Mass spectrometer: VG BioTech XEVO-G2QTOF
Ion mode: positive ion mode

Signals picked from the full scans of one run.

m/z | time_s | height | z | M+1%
637.265 | 602 | 5.1e2 | - | -
658.217 | 602 | 4.9e2 | - | -
657.214 | 602 | 4.7e2 | - | -
440.284 | 602 | 1.7e2 | - | -
657.222 | 602 | 8.5e2 | - | -
691.223 | 602 | 3.2e2 | 1 | 57
131.533 | 602 | 2.4e2 | - | -
658.244 | 602 | 2.2e2 | - | -
255.234 | 602 | 1.6e2 | - | -
203.180 | 602 | 1.6e2 | - | -
165.980 | 602 | 1.4e2 | - | -
158.960 | 602 | 1.4e2 | - | -
675.231 | 602 | 5.2e2 | - | -
477.249 | 602 | 2.2e2 | - | -
659.247 | 602 | 2.0e2 | - | -
190.964 | 602 | 1.9e2 | - | -
690.222 | 602 | 1.7e2 | - | -
435.257 | 602 | 1.6e2 | - | -
153.126 | 602 | 1.3e2 | - | -
673.217 | 603 | 7.1e2 | - | -
675.222 | 603 | 4.6e2 | - | -
669.258 | 603 | 3.5e2 | - | -
141.981 | 603 | 2.9e2 | - | -
677.219 | 603 | 1.7e2 | - | -
687.243 | 603 | 1.7e2 | 1 | 64
653.252 | 603 | 1.4e2 | - | -
186.980 | 603 | 3.8e2 | - | -
169.085 | 603 | 3.2e2 | - | -
91.501 | 603 | 2.5e2 | - | -
642.240 | 603 | 2.1e2 | - | -
111.521 | 604 | 5.0e2 | - | -
94.045 | 604 | 3.5e2 | - | -
523.353 | 604 | 2.1e2 | - | -
638.276 | 604 | 1.6e2 | - | -
109.522 | 604 | 1.3e2 | - | -
491.377 | 605 | 4.4e2 | - | -
142.123 | 605 | 3.7e2 | - | -
674.213 | 605 | 3.3e2 | - | -
529.330 | 605 | 2.5e2 | - | -
156.990 | 605 | 1.4e2 | - | -
637.256 | 605 | 1.6e2 | - | -
281.249 | 605 | 1.6e2 | - | -
509.386 | 605 | 2.4e2 | - | -
591.264 | 605 | 1.7e2 | - | -
513.362 | 605 | 1.6e2 | - | -
522.353 | 605 | 6.6e2 | 1 | 24
163.034 | 605 | 1.7e2 | - | -
279.229 | 605 | 1.4e2 | - | -
522.359 | 606 | 6.2e2 | 1 | 26
508.402 | 606 | 5.9e2 | - | -
530.333 | 606 | 1.8e2 | - | -
141.984 | 606 | 3.2e2 | - | -
554.439 | 606 | 1.5e2 | 1 | 49
529.323 | 606 | 3.4e2 | - | -
101.070 | 606 | 2.4e2 | - | -
135.081 | 606 | 1.9e2 | - | -
657.215 | 606 | 1.6e2 | - | -
121.068 | 606 | 1.4e2 | - | -
532.338 | 606 | 1.3e2 | - | -
91.503 | 606 | 2.7e2 | - | -
473.360 | 606 | 2.1e2 | - | -
536.425 | 606 | 2.8e2 | - | -
284.909 | 606 | 1.7e2 | - | -
94.044 | 606 | 1.5e2 | - | -
141.979 | 606 | 1.4e2 | - | -
536.446 | 607 | 2.1e2 | - | -
505.297 | 607 | 1.7e2 | - | -
132.531 | 607 | 1.6e2 | - | -
381.086 | 607 | 1.3e2 | - | -
205.086 | 607 | 1.6e2 | - | -
469.262 | 607 | 1.4e2 | - | -
142.989 | 607 | 1.4e2 | - | -
184.985 | 607 | 8.9e2 | - | -
149.022 | 607 | 6.4e2 | 1 | 12
536.440 | 607 | 2.2e2 | - | -
529.343 | 607 | 1.9e2 | - | -
492.382 | 607 | 1.4e2 | - | -
128.107 | 607 | 1.8e2 | - | -
163.039 | 608 | 3.0e2 | - | -
130.052 | 608 | 2.1e2 | - | -
255.229 | 608 | 1.9e2 | - | -
188.956 | 608 | 2.2e2 | - | -
116.069 | 608 | 1.6e2 | - | -
113.016 | 608 | 4.3e2 | - | -
190.957 | 608 | 2.1e2 | - | -
147.927 | 608 | 2.1e2 | - | -
719.228 | 609 | 3.3e2 | 1 | 39
705.223 | 609 | 2.8e2 | - | -
121.064 | 609 | 2.4e2 | - | -
735.221 | 609 | 1.9e2 | - | -
719.214 | 609 | 4.6e2 | - | -
705.236 | 609 | 3.0e2 | - | -
106.085 | 609 | 1.3e2 | - | -
156.990 | 609 | 1.8e2 | - | -
703.251 | 609 | 4.4e2 | 1 | 48
151.034 | 609 | 1.6e2 | - | -
279.163 | 609 | 1.5e2 | - | -
689.265 | 609 | 1.4e2 | - | -
704.227 | 610 | 4.8e2 | - | -
130.048 | 610 | 2.8e2 | - | -
182.961 | 610 | 2.2e2 | - | -
135.077 | 610 | 1.8e2 | - | -
703.225 | 610 | 6.5e2 | - | -
690.249 | 610 | 2.3e2 | - | -
721.236 | 610 | 2.2e2 | - | -
703.212 | 610 | 3.7e2 | - | -
688.242 | 610 | 2.7e2 | - | -
683.282 | 610 | 1.9e2 | - | -
110.019 | 610 | 1.6e2 | - | -
491.380 | 610 | 1.4e2 | - | -
715.251 | 610 | 1.3e2 | - | -
737.229 | 610 | 2.0e2 | - | -
140.998 | 611 | 1.4e2 | - | -
733.239 | 611 | 2.6e2 | - | -
719.242 | 611 | 2.1e2 | 1 | 74
704.242 | 611 | 3.7e2 | - | -
188.959 | 611 | 1.4e2 | - | -
439.282 | 611 | 3.4e2 | 1 | 27
381.080 | 611 | 1.7e2 | - | -
689.250 | 612 | 2.6e2 | - | -
94.045 | 612 | 2.6e2 | - | -
101.071 | 612 | 1.4e2 | - | -
720.216 | 612 | 1.4e2 | - | -
284.913 | 612 | 1.7e2 | - | -
421.272 | 612 | 1.4e2 | - | -
135.080 | 612 | 1.8e2 | - | -
721.216 | 612 | 1.8e2 | - | -
158.116 | 612 | 1.5e2 | - | -
112.518 | 613 | 3.5e2 | - | -
224.164 | 613 | 7.1e2 | 1 | 18
153.127 | 613 | 1.9e2 | - | -
223.995 | 613 | 1.5e2 | - | -
591.263 | 613 | 1.9e2 | - | -
135.076 | 613 | 1.5e2 | - | -
131.534 | 613 | 2.3e2 | - | -
130.054 | 613 | 1.7e2 | - | -
85.076 | 613 | 1.8e2 | - | -
188.957 | 615 | 1.8e2 | - | -
110.021 | 615 | 1.7e2 | - | -
284.908 | 615 | 1.5e2 | - | -
510.391 | 615 | 1.4e2 | - | -
381.078 | 615 | 1.8e2 | - | -
132.530 | 615 | 1.6e2 | - | -
156.990 | 616 | 2.1e2 | - | -
149.930 | 616 | 1.3e2 | - | -
111.524 | 616 | 2.5e2 | - | -
141.981 | 616 | 1.9e2 | - | -
147.933 | 616 | 1.4e2 | - | -
91.503 | 616 | 2.6e2 | - | -
140.993 | 616 | 2.4e2 | - | -
510.398 | 617 | 1.7e2 | - | -
138.056 | 617 | 1.7e2 | - | -
147.075 | 617 | 1.4e2 | - | -
224.165 | 617 | 7.3e2 | - | -
169.085 | 617 | 3.4e2 | - | -
141.984 | 617 | 3.3e2 | - | -
240.163 | 617 | 1.8e2 | - | -
101.071 | 617 | 1.6e2 | - | -
128.103 | 617 | 1.4e2 | - | -
110.018 | 617 | 2.2e2 | - | -
148.059 | 617 | 2.5e2 | - | -
158.120 | 617 | 1.6e2 | - | -
203.181 | 617 | 1.6e2 | - | -
140.996 | 618 | 1.7e2 | - | -
139.987 | 618 | 6.6e2 | - | -
160.095 | 618 | 1.7e2 | - | -
532.335 | 618 | 1.3e2 | - | -
90.500 | 618 | 1.4e2 | - | -
130.046 | 618 | 1.4e2 | - | -
431.318 | 618 | 1.3e2 | - | -
283.264 | 618 | 7.3e2 | - | -
224.161 | 618 | 5.0e2 | - | -
457.370 | 618 | 3.0e2 | - | -
284.911 | 618 | 1.9e2 | - | -
476.383 | 618 | 1.7e2 | - | -
538.446 | 618 | 1.5e2 | - | -
279.233 | 619 | 1.7e2 | - | -
186.981 | 619 | 3.6e2 | - | -
163.038 | 619 | 3.3e2 | - | -
267.267 | 619 | 1.7e2 | - | -
268.084 | 619 | 1.6e2 | - | -
475.378 | 619 | 2.7e2 | - | -
171.145 | 619 | 1.9e2 | - | -
190.957 | 619 | 1.7e2 | - | -
128.107 | 620 | 2.1e2 | - | -
135.082 | 620 | 2.0e2 | - | -
171.150 | 620 | 1.4e2 | - | -
158.117 | 620 | 2.1e2 | - | -
165.982 | 620 | 1.5e2 | - | -
113.016 | 620 | 3.9e2 | - | -
457.361 | 620 | 2.2e2 | - | -
149.022 | 620 | 1.9e2 | - | -
538.453 | 620 | 1.3e2 | - | -
142.120 | 621 | 3.5e2 | - | -
475.371 | 621 | 1.8e2 | - | -
131.533 | 621 | 4.4e2 | - | -
531.339 | 621 | 2.0e2 | - | -
188.960 | 621 | 2.0e2 | - | -
255.233 | 621 | 1.8e2 | - | -
624.272 | 621 | 2.2e2 | - | -
